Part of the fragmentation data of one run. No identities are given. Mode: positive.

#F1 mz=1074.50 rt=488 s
[808.835 (0.33) 809.329 (0.33) 1054.612 (0.32) 1055.607 (0.41) 1056.590 (0.90) 1057.607 (0.49) 1060.628 (0.35) 1070.605 (1.00) 1071.612 (0.61) 1072.602 (0.38)]

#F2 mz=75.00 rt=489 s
[50.012 (0.04) 51.017 (0.03) 53.001 (0.23) 53.036 (0.03) 56.963 (0.04) 58.065 (0.05) 59.048 (1.00) 60.046 (0.06) 61.038 (0.13) 69.043 (0.18)]

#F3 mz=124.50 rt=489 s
[58.066 (0.42) 59.050 (0.36) 59.073 (0.17) 65.038 (0.16) 70.065 (0.18) 72.081 (0.18) 73.067 (0.15) 91.055 (0.19) 118.086 (1.00) 121.030 (0.17)]

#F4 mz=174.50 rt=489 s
[107.084 (0.37) 117.068 (0.46) 125.096 (0.49) 135.047 (0.53) 135.092 (0.40) 149.025 (1.00) 157.086 (0.38) 162.112 (0.87) 163.039 (0.49) 170.119 (0.84)]

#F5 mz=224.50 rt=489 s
[93.069 (0.20) 111.114 (0.18) 129.067 (0.17) 134.054 (0.22) 139.084 (0.33) 149.022 (1.00) 159.062 (0.35) 165.053 (0.22) 205.157 (0.66) 210.108 (0.20)]

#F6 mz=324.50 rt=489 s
[86.057 (0.82) 112.895 (0.70) 197.926 (1.00) 251.179 (0.69) 301.142 (0.93) 303.132 (0.59) 304.132 (0.59) 305.185 (0.94) 311.211 (0.78) 321.158 (0.73)]

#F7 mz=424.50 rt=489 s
[145.069 (0.04) 147.048 (0.06) 365.202 (0.13) 366.202 (0.04) 376.260 (0.06) 394.272 (0.08) 416.252 (1.00) 417.257 (0.23) 418.252 (0.07)]

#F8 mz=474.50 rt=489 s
[133.087 (0.29) 341.016 (0.26) 376.259 (0.27) 394.271 (0.36) 445.268 (0.31) 452.309 (0.30) 454.289 (0.37) 454.791 (0.21) 459.281 (1.00) 460.284 (0.46)]

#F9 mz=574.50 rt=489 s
[487.323 (0.84) 505.339 (0.89) 506.340 (0.48) 545.362 (0.39) 555.238 (0.61) 556.344 (0.44) 563.389 (1.00) 564.372 (0.51) 565.354 (0.73) 566.344 (0.38)]

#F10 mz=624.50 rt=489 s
[598.385 (0.57) 601.333 (0.99) 602.341 (0.66) 603.791 (0.97) 604.314 (0.95) 610.356 (0.97) 614.375 (0.55) 615.280 (0.55) 616.403 (1.00) 617.383 (0.66)]

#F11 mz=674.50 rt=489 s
[641.895 (0.84) 642.400 (0.74) 649.895 (0.62) 650.393 (0.88) 650.896 (0.53) 654.373 (1.00) 655.401 (0.91) 656.420 (0.97) 660.879 (0.51) 667.412 (0.72)]

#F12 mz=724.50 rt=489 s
[389.128 (0.20) 445.252 (0.47) 574.296 (0.50) 645.330 (1.00) 646.331 (0.34) 705.425 (0.25) 705.928 (0.20) 708.246 (0.22) 712.408 (0.19) 721.424 (0.22)]

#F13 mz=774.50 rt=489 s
[752.312 (0.97) 752.811 (1.00) 753.312 (0.60) 753.813 (0.23) 759.850 (0.23) 760.346 (0.21) 763.304 (0.25) 763.805 (0.24) 771.328 (0.33) 771.800 (0.22)]

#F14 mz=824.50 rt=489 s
[416.253 (0.11) 645.334 (0.13) 758.417 (0.09) 808.833 (0.70) 809.335 (1.00) 809.835 (0.85) 810.338 (0.16) 819.828 (0.20) 820.327 (0.20) 820.828 (0.09)]

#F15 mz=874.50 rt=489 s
[854.476 (0.37) 855.491 (0.39) 860.507 (0.43) 862.492 (0.40) 863.018 (0.36) 863.525 (0.63) 864.029 (0.59) 864.513 (1.00) 865.034 (0.39) 872.027 (0.67)]

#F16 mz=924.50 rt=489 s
[527.318 (1.00) 528.320 (0.31) 904.502 (0.29) 905.503 (0.33) 906.496 (0.25) 907.551 (0.42) 915.532 (0.22) 919.541 (0.33) 920.575 (0.29) 921.539 (0.34)]

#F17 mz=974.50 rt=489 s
[733.328 (0.24) 953.532 (0.26) 959.537 (1.00) 960.041 (0.22) 960.544 (0.72) 961.540 (0.31) 965.534 (0.23) 970.548 (0.22) 971.571 (0.27) 972.581 (0.35)]

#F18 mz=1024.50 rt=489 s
[527.317 (1.00) 528.321 (0.39) 543.295 (0.23) 808.834 (0.33) 809.333 (0.24) 1001.543 (0.23) 1002.587 (0.22) 1019.577 (0.24) 1020.514 (0.69) 1021.517 (0.36)]

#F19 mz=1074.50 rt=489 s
[808.835 (0.25) 809.345 (0.24) 1053.568 (0.19) 1054.604 (0.34) 1056.586 (0.86) 1057.590 (0.42) 1068.585 (0.24) 1070.623 (1.00) 1071.621 (0.44) 1072.588 (0.28)]

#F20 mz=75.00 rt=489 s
[53.004 (0.12) 55.007 (0.06) 55.055 (0.07) 58.067 (0.06) 59.050 (1.00) 60.048 (0.06) 60.083 (0.11) 61.039 (0.20) 69.045 (0.27) 70.066 (0.10)]

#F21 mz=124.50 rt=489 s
[58.066 (0.73) 59.049 (0.17) 59.073 (0.22) 65.039 (0.20) 70.066 (0.16) 73.066 (0.11) 77.040 (0.14) 107.066 (0.13) 118.088 (1.00) 122.094 (0.11)]

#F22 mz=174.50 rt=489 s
[77.038 (0.52) 91.053 (0.59) 93.066 (0.45) 105.067 (0.77) 121.028 (0.45) 135.041 (0.46) 149.022 (0.76) 162.114 (1.00) 168.073 (0.44) 170.116 (0.65)]

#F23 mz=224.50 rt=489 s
[139.083 (0.29) 149.024 (0.71) 159.064 (0.48) 160.073 (0.28) 205.156 (1.00) 206.161 (0.31) 210.111 (0.46) 214.090 (0.29) 220.177 (0.33) 222.113 (0.29)]

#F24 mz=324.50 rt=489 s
[133.089 (0.59) 163.105 (0.58) 171.108 (0.67) 197.931 (0.94) 283.173 (0.65) 301.145 (0.92) 304.130 (0.70) 305.189 (0.89) 307.180 (0.64) 321.155 (1.00)]

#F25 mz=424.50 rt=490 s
[145.067 (0.04) 147.047 (0.08) 206.153 (0.05) 365.198 (0.12) 376.259 (0.09) 394.266 (0.12) 395.271 (0.04) 416.251 (1.00) 417.255 (0.29) 418.252 (0.08)]

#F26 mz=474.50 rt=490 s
[133.085 (0.37) 341.015 (0.37) 394.269 (0.52) 445.121 (0.39) 445.270 (0.35) 452.313 (0.45) 454.287 (0.43) 454.787 (0.35) 459.279 (1.00) 460.283 (0.51)]

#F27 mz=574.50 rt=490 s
[487.328 (0.64) 505.338 (1.00) 506.340 (0.40) 545.363 (0.30) 555.244 (0.40) 556.346 (0.36) 563.387 (0.83) 564.370 (0.46) 565.356 (0.39) 571.355 (0.32)]

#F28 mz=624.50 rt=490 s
[588.372 (0.42) 598.394 (0.51) 601.343 (0.81) 602.348 (0.45) 603.794 (0.69) 604.328 (1.00) 605.347 (0.47) 610.187 (0.41) 610.354 (0.62) 616.404 (0.95)]

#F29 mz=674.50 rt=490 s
[641.892 (0.59) 650.396 (0.53) 654.372 (1.00) 655.395 (0.97) 656.420 (0.83) 657.406 (0.54) 661.375 (0.62) 667.403 (0.63) 668.402 (0.53) 670.356 (0.57)]

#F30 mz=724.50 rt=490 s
[389.132 (0.19) 445.253 (0.48) 574.295 (0.49) 575.298 (0.18) 645.332 (1.00) 646.337 (0.38) 705.427 (0.24) 708.246 (0.20) 712.412 (0.18) 721.425 (0.24)]

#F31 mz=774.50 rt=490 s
[752.311 (0.90) 752.810 (1.00) 753.311 (0.39) 753.463 (0.19) 753.809 (0.20) 759.845 (0.30) 760.347 (0.23) 763.300 (0.27) 771.327 (0.29) 771.800 (0.19)]

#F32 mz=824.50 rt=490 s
[416.253 (0.15) 645.330 (0.22) 808.496 (0.17) 808.834 (1.00) 809.336 (0.93) 809.841 (0.79) 810.337 (0.22) 819.825 (0.32) 820.328 (0.25) 820.829 (0.16)]

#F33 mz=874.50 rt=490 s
[860.494 (0.52) 862.501 (0.48) 863.530 (0.39) 864.029 (0.73) 864.457 (0.55) 864.525 (1.00) 865.511 (0.66) 871.516 (0.47) 872.029 (0.72) 872.539 (0.53)]

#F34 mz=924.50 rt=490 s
[527.318 (1.00) 528.323 (0.36) 543.291 (0.17) 905.499 (0.25) 907.543 (0.41) 908.529 (0.24) 914.526 (0.17) 919.553 (0.24) 920.565 (0.30) 921.570 (0.19)]

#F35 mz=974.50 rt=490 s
[919.556 (0.24) 952.517 (0.37) 953.516 (0.26) 957.548 (0.28) 958.534 (0.25) 959.548 (1.00) 960.547 (0.52) 961.559 (0.43) 964.552 (0.30) 971.562 (0.29)]

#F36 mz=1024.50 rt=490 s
[527.322 (1.00) 528.319 (0.38) 543.294 (0.18) 1002.555 (0.16) 1003.566 (0.18) 1004.575 (0.12) 1005.565 (0.14) 1019.605 (0.19) 1020.509 (0.41) 1021.522 (0.31)]

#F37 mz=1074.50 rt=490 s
[1054.620 (0.28) 1055.619 (0.32) 1056.590 (0.80) 1057.582 (1.00) 1058.588 (0.49) 1060.645 (0.50) 1070.608 (0.94) 1071.589 (0.40) 1071.655 (0.35) 1072.620 (0.44)]

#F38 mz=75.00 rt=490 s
[53.002 (0.13) 53.039 (0.08) 55.053 (0.08) 58.881 (0.07) 59.051 (1.00) 60.057 (0.18) 61.033 (0.32) 69.045 (0.21) 70.065 (0.07) 72.082 (0.07)]

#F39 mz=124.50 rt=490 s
[58.065 (1.00) 59.049 (0.35) 59.070 (0.22) 65.038 (0.32) 70.064 (0.19) 79.053 (0.14) 83.060 (0.15) 91.055 (0.17) 93.056 (0.15) 118.086 (0.79)]

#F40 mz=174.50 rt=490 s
[79.056 (0.56) 84.960 (0.51) 91.054 (0.62) 93.060 (0.58) 105.071 (0.66) 107.048 (0.49) 121.026 (0.66) 149.023 (0.97) 153.082 (0.56) 162.111 (1.00)]

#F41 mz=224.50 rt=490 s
[91.054 (0.39) 139.088 (0.40) 146.062 (0.35) 149.023 (0.99) 155.071 (0.38) 159.068 (0.49) 165.052 (0.53) 177.052 (0.39) 205.159 (1.00) 210.110 (0.37)]

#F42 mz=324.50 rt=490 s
[112.896 (0.53) 133.082 (0.45) 301.137 (0.81) 305.183 (0.62) 307.252 (0.47) 311.201 (0.63) 315.143 (0.79) 317.112 (0.52) 319.158 (0.56) 321.151 (1.00)]

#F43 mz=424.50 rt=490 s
[147.046 (0.07) 365.197 (0.10) 366.200 (0.04) 376.258 (0.06) 394.268 (0.08) 416.250 (1.00) 417.254 (0.37) 418.247 (0.07)]

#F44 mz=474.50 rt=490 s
[341.018 (0.32) 376.256 (0.38) 394.269 (0.42) 445.114 (0.28) 452.315 (0.33) 453.207 (0.25) 454.286 (0.52) 459.279 (1.00) 460.284 (0.50) 461.289 (0.24)]

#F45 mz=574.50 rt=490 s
[487.331 (0.84) 505.339 (1.00) 506.343 (0.45) 527.326 (0.37) 555.244 (0.42) 556.349 (0.32) 563.390 (0.91) 564.371 (0.54) 565.353 (0.52) 565.851 (0.29)]

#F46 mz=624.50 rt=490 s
[587.332 (0.78) 588.367 (0.64) 601.347 (0.82) 602.350 (0.78) 603.794 (0.74) 604.358 (1.00) 605.346 (0.81) 610.185 (0.70) 610.353 (0.73) 616.407 (0.82)]

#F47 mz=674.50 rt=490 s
[641.897 (0.72) 642.398 (0.63) 650.387 (0.79) 653.386 (0.55) 654.368 (1.00) 655.400 (0.95) 656.421 (0.91) 661.368 (0.71) 667.416 (0.68) 668.402 (0.58)]

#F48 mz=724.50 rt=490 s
[445.251 (0.48) 574.294 (0.50) 645.331 (1.00) 646.334 (0.38) 697.425 (0.22) 705.423 (0.30) 705.928 (0.19) 708.250 (0.21) 712.410 (0.20) 721.422 (0.27)]

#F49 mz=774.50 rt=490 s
[645.333 (0.23) 752.310 (0.90) 752.811 (1.00) 752.956 (0.26) 753.313 (0.30) 753.466 (0.21) 759.848 (0.31) 760.346 (0.26) 763.302 (0.25) 771.324 (0.34)]

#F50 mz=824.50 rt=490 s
[416.253 (0.07) 645.332 (0.10) 808.836 (0.56) 809.337 (1.00) 809.838 (0.26) 810.339 (0.11) 810.504 (0.08) 819.828 (0.13) 820.328 (0.12) 820.831 (0.07)]

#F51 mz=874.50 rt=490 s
[854.459 (0.36) 857.777 (0.36) 860.501 (0.41) 863.029 (0.35) 863.520 (0.42) 864.019 (0.71) 864.509 (1.00) 865.507 (0.52) 872.027 (0.53) 872.528 (0.51)]

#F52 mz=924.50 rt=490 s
[527.319 (1.00) 528.322 (0.42) 543.290 (0.20) 902.986 (0.16) 905.506 (0.20) 907.552 (0.24) 908.537 (0.17) 919.564 (0.19) 920.562 (0.18) 921.567 (0.23)]

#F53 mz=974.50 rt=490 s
[953.525 (0.39) 958.533 (0.36) 959.533 (1.00) 960.545 (0.87) 961.543 (0.40) 962.538 (0.34) 963.561 (0.52) 965.550 (0.27) 971.576 (0.31) 972.572 (0.28)]

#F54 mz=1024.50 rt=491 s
[527.324 (1.00) 528.326 (0.32) 543.299 (0.19) 1001.555 (0.09) 1003.577 (0.19) 1005.565 (0.13) 1015.575 (0.11) 1019.590 (0.13) 1020.534 (0.26) 1021.520 (0.16)]

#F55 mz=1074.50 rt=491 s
[1054.604 (0.41) 1055.618 (0.30) 1056.595 (0.80) 1057.590 (1.00) 1058.608 (0.54) 1060.640 (0.38) 1064.620 (0.24) 1069.623 (0.30) 1070.616 (0.70) 1071.634 (0.67)]

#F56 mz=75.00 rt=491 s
[53.002 (0.12) 53.039 (0.09) 56.049 (0.04) 58.065 (0.04) 59.049 (1.00) 60.046 (0.06) 61.039 (0.19) 65.036 (0.04) 69.044 (0.33) 72.078 (0.06)]

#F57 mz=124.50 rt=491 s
[58.065 (0.50) 59.049 (0.35) 59.071 (0.21) 65.038 (0.14) 70.066 (0.20) 72.081 (0.16) 73.064 (0.14) 91.053 (0.20) 118.087 (1.00) 121.030 (0.16)]

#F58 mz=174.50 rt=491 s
[91.054 (0.27) 107.084 (0.31) 130.082 (0.33) 133.066 (0.26) 135.043 (0.40) 149.024 (0.63) 153.086 (0.35) 157.093 (0.36) 162.114 (1.00) 163.038 (0.36)]

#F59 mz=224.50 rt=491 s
[86.060 (0.31) 91.055 (0.37) 121.063 (0.27) 149.024 (1.00) 159.068 (0.32) 205.161 (0.88) 206.166 (0.29) 217.112 (0.31) 219.077 (0.26) 220.183 (0.37)]

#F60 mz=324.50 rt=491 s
[133.084 (0.64) 153.074 (0.54) 197.923 (0.57) 255.115 (0.73) 302.156 (0.56) 303.129 (0.87) 305.185 (0.67) 311.205 (0.64) 317.107 (0.78) 321.154 (1.00)]

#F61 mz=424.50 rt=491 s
[147.047 (0.09) 206.152 (0.08) 291.205 (0.04) 365.197 (0.10) 376.257 (0.17) 394.269 (0.22) 395.270 (0.07) 416.250 (1.00) 417.255 (0.30) 418.251 (0.08)]

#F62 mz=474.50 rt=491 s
[341.019 (0.38) 394.270 (0.56) 429.084 (0.34) 445.120 (0.39) 445.266 (0.48) 452.304 (0.42) 454.286 (0.64) 459.280 (1.00) 460.287 (0.54) 461.296 (0.43)]

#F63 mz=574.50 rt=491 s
[487.328 (0.89) 488.330 (0.36) 505.338 (1.00) 506.343 (0.43) 527.324 (0.35) 556.350 (0.38) 563.387 (0.77) 564.372 (0.37) 565.354 (0.46) 565.854 (0.34)]

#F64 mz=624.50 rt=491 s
[587.328 (0.68) 598.393 (0.77) 601.340 (0.76) 603.787 (0.56) 604.351 (1.00) 605.347 (0.60) 609.307 (0.62) 610.347 (0.70) 616.409 (0.90) 617.393 (0.58)]

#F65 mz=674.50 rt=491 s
[641.895 (0.65) 642.398 (0.62) 649.892 (0.53) 650.393 (0.55) 653.385 (0.48) 654.373 (0.93) 655.398 (1.00) 656.429 (0.76) 667.420 (0.54) 668.395 (0.52)]

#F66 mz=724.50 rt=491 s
[445.250 (0.49) 574.292 (0.48) 645.328 (1.00) 646.329 (0.36) 697.431 (0.23) 705.424 (0.29) 705.922 (0.24) 708.241 (0.25) 712.408 (0.26) 721.424 (0.31)]

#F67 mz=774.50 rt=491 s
[645.327 (0.27) 752.311 (1.00) 752.812 (0.96) 753.314 (0.46) 753.463 (0.31) 759.846 (0.34) 760.346 (0.26) 763.301 (0.35) 763.803 (0.23) 771.317 (0.35)]

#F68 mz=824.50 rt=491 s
[416.252 (0.08) 645.335 (0.10) 808.833 (0.51) 809.337 (1.00) 809.835 (0.43) 810.338 (0.09) 810.505 (0.06) 816.492 (0.07) 819.824 (0.14) 820.330 (0.10)]

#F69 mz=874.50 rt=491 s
[850.488 (0.37) 851.483 (0.36) 863.526 (0.44) 864.025 (0.57) 864.513 (1.00) 865.027 (0.54) 865.514 (0.55) 871.525 (0.38) 872.018 (0.61) 872.525 (0.80)]

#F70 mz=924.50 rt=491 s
[527.321 (1.00) 528.323 (0.42) 905.513 (0.35) 906.507 (0.36) 907.543 (0.44) 915.528 (0.29) 919.571 (0.40) 920.565 (0.39) 921.552 (0.38) 922.547 (0.30)]

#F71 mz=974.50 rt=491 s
[950.580 (0.23) 953.549 (0.34) 957.540 (0.31) 958.047 (0.25) 959.074 (0.22) 959.548 (1.00) 960.540 (0.51) 961.545 (0.44) 964.555 (0.39) 971.547 (0.49)]

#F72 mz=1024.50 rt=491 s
[527.322 (1.00) 528.322 (0.37) 543.292 (0.25) 1001.560 (0.17) 1003.551 (0.21) 1004.564 (0.11) 1018.629 (0.15) 1020.514 (0.25) 1021.064 (0.11) 1021.552 (0.16)]

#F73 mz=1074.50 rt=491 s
[1052.588 (0.27) 1054.638 (0.66) 1055.594 (0.39) 1056.591 (1.00) 1057.585 (0.64) 1061.611 (0.31) 1069.597 (0.31) 1070.612 (0.98) 1071.616 (0.77) 1072.628 (0.45)]

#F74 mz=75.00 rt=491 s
[53.003 (0.13) 53.038 (0.11) 55.053 (0.05) 58.026 (0.08) 59.050 (1.00) 60.045 (0.10) 61.039 (0.13) 65.035 (0.07) 69.044 (0.14) 70.064 (0.13)]

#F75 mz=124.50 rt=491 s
[58.065 (0.59) 59.049 (0.23) 59.070 (0.24) 65.037 (0.25) 70.064 (0.11) 73.064 (0.11) 91.054 (0.16) 114.091 (0.10) 116.069 (0.10) 118.085 (1.00)]

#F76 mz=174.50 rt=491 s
[132.101 (0.31) 135.046 (0.30) 135.090 (0.38) 149.025 (0.81) 152.071 (0.22) 153.090 (0.35) 162.111 (1.00) 163.123 (0.24) 170.116 (0.53) 171.110 (0.29)]

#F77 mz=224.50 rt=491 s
[86.061 (0.31) 139.085 (0.27) 149.025 (1.00) 159.068 (0.49) 165.056 (0.33) 205.157 (0.61) 211.146 (0.33) 217.109 (0.34) 219.175 (0.31) 220.184 (0.42)]

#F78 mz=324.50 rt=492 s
[86.059 (0.57) 112.894 (0.47) 133.084 (0.66) 301.149 (0.56) 305.173 (1.00) 311.199 (0.54) 317.123 (0.67) 319.117 (0.53) 319.163 (0.51) 321.154 (0.96)]

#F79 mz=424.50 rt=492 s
[147.048 (0.07) 206.152 (0.04) 365.200 (0.12) 366.204 (0.03) 376.261 (0.07) 394.274 (0.12) 405.761 (0.03) 416.252 (1.00) 417.256 (0.29) 418.255 (0.08)]

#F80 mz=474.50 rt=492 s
[147.049 (0.83) 394.270 (0.44) 409.226 (1.00) 410.230 (0.33) 452.306 (0.42) 454.285 (0.42) 459.283 (0.88) 460.283 (0.41) 462.271 (0.71) 467.229 (0.68)]

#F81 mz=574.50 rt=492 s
[487.325 (0.84) 505.336 (1.00) 506.336 (0.51) 545.356 (0.33) 555.236 (0.41) 556.345 (0.36) 563.385 (0.87) 564.362 (0.50) 565.354 (0.57) 571.344 (0.38)]

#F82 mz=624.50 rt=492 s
[587.328 (0.40) 598.393 (0.81) 599.391 (0.44) 601.343 (0.41) 604.351 (0.61) 605.350 (0.34) 609.309 (0.33) 610.344 (0.30) 616.405 (1.00) 617.404 (0.42)]

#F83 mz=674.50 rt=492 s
[641.893 (0.26) 642.397 (0.37) 649.896 (0.25) 650.395 (0.38) 654.369 (1.00) 655.391 (0.64) 656.426 (0.47) 657.407 (0.28) 667.407 (0.30) 668.400 (0.27)]

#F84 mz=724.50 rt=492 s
[445.252 (0.45) 574.294 (0.42) 645.331 (1.00) 646.332 (0.36) 697.428 (0.27) 705.426 (0.34) 708.241 (0.25) 712.415 (0.28) 721.427 (0.40) 722.430 (0.27)]

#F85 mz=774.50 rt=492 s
[752.312 (0.94) 752.810 (1.00) 752.961 (0.30) 753.312 (0.43) 753.463 (0.34) 759.843 (0.33) 760.345 (0.28) 763.300 (0.27) 763.803 (0.26) 771.322 (0.28)]

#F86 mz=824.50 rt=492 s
[645.330 (0.19) 808.831 (0.88) 809.336 (1.00) 809.495 (0.12) 809.834 (0.41) 810.337 (0.14) 810.502 (0.19) 816.491 (0.16) 819.823 (0.24) 820.325 (0.18)]

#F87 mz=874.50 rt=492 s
[860.506 (0.35) 863.522 (0.57) 864.029 (0.76) 864.533 (1.00) 865.036 (0.45) 865.524 (0.52) 871.021 (0.39) 871.525 (0.33) 872.035 (0.56) 872.533 (0.56)]

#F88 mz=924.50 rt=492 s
[527.318 (1.00) 528.327 (0.32) 902.497 (0.31) 905.502 (0.35) 907.548 (0.43) 908.512 (0.36) 915.529 (0.32) 919.563 (0.57) 920.561 (0.35) 921.571 (0.57)]

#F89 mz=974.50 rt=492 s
[951.544 (0.31) 953.518 (0.32) 954.033 (0.28) 954.556 (0.26) 957.541 (0.37) 959.547 (1.00) 960.570 (0.74) 961.569 (0.28) 966.534 (0.42) 971.570 (0.31)]

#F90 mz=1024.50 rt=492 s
[527.318 (1.00) 528.319 (0.23) 543.296 (0.30) 808.831 (0.13) 1001.567 (0.14) 1003.569 (0.19) 1004.571 (0.21) 1017.065 (0.15) 1020.503 (0.40) 1021.528 (0.16)]

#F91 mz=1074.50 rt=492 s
[1054.612 (0.78) 1055.630 (0.30) 1056.588 (1.00) 1057.596 (0.50) 1058.604 (0.26) 1060.619 (0.19) 1068.609 (0.18) 1070.598 (0.81) 1071.597 (0.49) 1072.612 (0.27)]

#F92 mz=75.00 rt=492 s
[53.001 (0.17) 55.053 (0.03) 58.065 (0.06) 59.049 (1.00) 60.049 (0.11) 60.079 (0.09) 61.038 (0.19) 69.044 (0.14) 70.063 (0.15)]

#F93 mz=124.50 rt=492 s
[58.066 (0.62) 59.050 (0.36) 59.073 (0.22) 65.039 (0.13) 70.065 (0.12) 72.082 (0.12) 78.041 (0.11) 86.098 (0.12) 118.087 (1.00) 119.090 (0.15)]

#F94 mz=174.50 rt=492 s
[55.055 (0.48) 86.097 (0.59) 91.054 (0.39) 103.046 (0.51) 132.103 (0.50) 135.045 (1.00) 149.023 (0.94) 153.094 (0.37) 162.113 (0.99) 170.108 (0.49)]

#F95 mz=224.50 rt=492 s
[77.038 (0.22) 146.059 (0.22) 149.024 (1.00) 159.066 (0.35) 165.058 (0.27) 205.157 (0.67) 211.143 (0.48) 217.106 (0.28) 219.174 (0.28) 220.183 (0.55)]

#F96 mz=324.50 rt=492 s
[86.061 (0.78) 173.130 (0.60) 301.140 (0.96) 302.151 (0.58) 305.192 (1.00) 307.098 (0.49) 307.185 (0.65) 314.165 (0.52) 319.165 (0.74) 321.159 (0.78)]

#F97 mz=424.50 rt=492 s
[147.048 (0.07) 365.199 (0.09) 376.259 (0.06) 394.268 (0.09) 405.765 (0.04) 415.254 (0.03) 416.253 (1.00) 417.257 (0.24) 418.252 (0.08)]

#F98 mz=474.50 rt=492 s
[147.046 (0.90) 191.073 (0.26) 394.268 (0.18) 409.225 (1.00) 410.228 (0.33) 459.277 (0.28) 462.273 (0.67) 463.276 (0.27) 467.227 (0.61) 468.229 (0.20)]

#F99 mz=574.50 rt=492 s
[487.325 (0.80) 505.336 (1.00) 506.336 (0.39) 555.238 (0.34) 556.346 (0.34) 563.380 (0.72) 564.370 (0.41) 565.353 (0.55) 565.853 (0.37) 571.353 (0.36)]

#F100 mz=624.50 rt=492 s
[258.186 (0.24) 428.292 (0.19) 513.343 (0.19) 587.328 (0.19) 598.396 (1.00) 599.398 (0.44) 601.332 (0.17) 604.350 (0.23) 616.404 (0.84) 617.411 (0.39)]

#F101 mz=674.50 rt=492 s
[641.899 (0.15) 642.398 (0.16) 649.898 (0.12) 650.399 (0.17) 653.392 (0.12) 654.366 (1.00) 655.379 (0.55) 656.405 (0.37) 657.397 (0.19) 667.413 (0.15)]

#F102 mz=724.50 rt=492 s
[445.250 (0.49) 574.294 (0.45) 645.331 (1.00) 646.334 (0.37) 697.428 (0.28) 697.930 (0.29) 705.425 (0.35) 705.930 (0.31) 712.409 (0.35) 721.422 (0.46)]

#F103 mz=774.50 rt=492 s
[752.308 (1.00) 752.811 (0.86) 752.962 (0.35) 753.311 (0.41) 753.460 (0.34) 759.846 (0.32) 760.345 (0.28) 761.461 (0.31) 763.301 (0.33) 771.310 (0.31)]

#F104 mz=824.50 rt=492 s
[645.325 (0.20) 808.831 (1.00) 809.332 (0.94) 809.493 (0.17) 809.833 (0.65) 810.334 (0.26) 810.500 (0.18) 816.486 (0.17) 819.821 (0.25) 820.325 (0.23)]

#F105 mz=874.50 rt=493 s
[860.499 (0.54) 862.489 (0.70) 863.026 (0.50) 863.517 (0.68) 864.037 (0.99) 864.533 (1.00) 865.032 (0.97) 865.531 (0.66) 872.027 (0.88) 872.536 (0.89)]

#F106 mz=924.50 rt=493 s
[527.321 (1.00) 528.325 (0.38) 902.502 (0.36) 905.514 (0.43) 907.554 (0.41) 918.558 (0.36) 919.551 (0.60) 920.065 (0.38) 920.567 (0.57) 921.561 (0.62)]

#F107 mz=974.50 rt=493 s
[952.568 (0.23) 953.523 (0.26) 954.541 (0.26) 957.536 (0.34) 959.541 (1.00) 960.556 (0.43) 961.558 (0.25) 962.558 (0.23) 971.072 (0.24) 971.565 (0.25)]

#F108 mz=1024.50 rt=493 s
[527.316 (1.00) 528.316 (0.33) 543.294 (0.23) 1001.569 (0.21) 1003.566 (0.22) 1004.574 (0.18) 1005.571 (0.23) 1019.582 (0.25) 1020.514 (0.28) 1021.545 (0.21)]

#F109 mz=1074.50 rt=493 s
[1054.622 (0.66) 1055.618 (0.39) 1056.598 (0.96) 1057.545 (0.39) 1058.595 (0.28) 1064.602 (0.31) 1069.604 (0.25) 1070.608 (1.00) 1071.622 (0.54) 1072.619 (0.31)]

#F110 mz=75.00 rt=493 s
[51.023 (0.04) 53.001 (0.11) 55.054 (0.05) 59.050 (1.00) 60.044 (0.06) 60.081 (0.06) 61.040 (0.19) 65.040 (0.04) 69.046 (0.13) 70.066 (0.04)]

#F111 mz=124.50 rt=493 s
[58.064 (0.63) 59.049 (0.35) 59.070 (0.21) 65.038 (0.25) 70.065 (0.13) 72.080 (0.18) 77.037 (0.13) 117.078 (0.13) 118.087 (1.00) 121.031 (0.19)]

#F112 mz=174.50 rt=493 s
[86.097 (0.77) 110.062 (0.34) 120.081 (0.34) 128.108 (0.34) 132.102 (0.51) 135.044 (0.67) 149.022 (1.00) 158.096 (0.35) 162.113 (0.92) 170.108 (0.55)]

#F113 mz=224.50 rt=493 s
[139.086 (0.29) 149.022 (0.96) 158.027 (0.26) 159.066 (0.42) 165.055 (0.34) 205.160 (1.00) 210.109 (0.35) 211.145 (0.49) 217.104 (0.37) 220.185 (0.37)]

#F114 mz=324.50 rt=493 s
[86.060 (1.00) 112.897 (0.43) 133.091 (0.37) 173.128 (0.80) 287.143 (0.38) 301.148 (0.40) 305.184 (0.46) 311.209 (0.54) 315.126 (0.63) 319.166 (0.73)]

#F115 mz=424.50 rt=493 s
[147.046 (0.10) 206.155 (0.03) 365.198 (0.13) 376.254 (0.08) 394.267 (0.12) 405.758 (0.05) 415.254 (0.06) 416.251 (1.00) 417.254 (0.27) 418.252 (0.07)]

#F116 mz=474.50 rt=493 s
[145.067 (0.24) 147.046 (0.94) 148.048 (0.19) 191.074 (0.31) 409.223 (1.00) 410.227 (0.38) 462.272 (0.66) 463.277 (0.24) 467.228 (0.66) 468.230 (0.21)]

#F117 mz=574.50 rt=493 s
[487.329 (0.79) 505.340 (1.00) 506.339 (0.40) 545.363 (0.42) 556.349 (0.47) 563.389 (0.88) 564.371 (0.53) 565.354 (0.65) 565.852 (0.50) 571.352 (0.47)]

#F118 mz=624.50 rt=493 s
[258.186 (0.20) 428.291 (0.14) 513.343 (0.16) 598.396 (0.96) 599.399 (0.44) 600.399 (0.16) 604.353 (0.17) 616.405 (1.00) 617.410 (0.59) 618.409 (0.21)]

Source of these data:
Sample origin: Homo sapiens
Acquired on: TripleTOF 5600+
Study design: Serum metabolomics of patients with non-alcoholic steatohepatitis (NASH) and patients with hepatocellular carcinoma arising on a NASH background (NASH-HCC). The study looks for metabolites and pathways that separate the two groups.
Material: serum
Clinical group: NASH without carcinoma
Method: SWATH positive mode
Project: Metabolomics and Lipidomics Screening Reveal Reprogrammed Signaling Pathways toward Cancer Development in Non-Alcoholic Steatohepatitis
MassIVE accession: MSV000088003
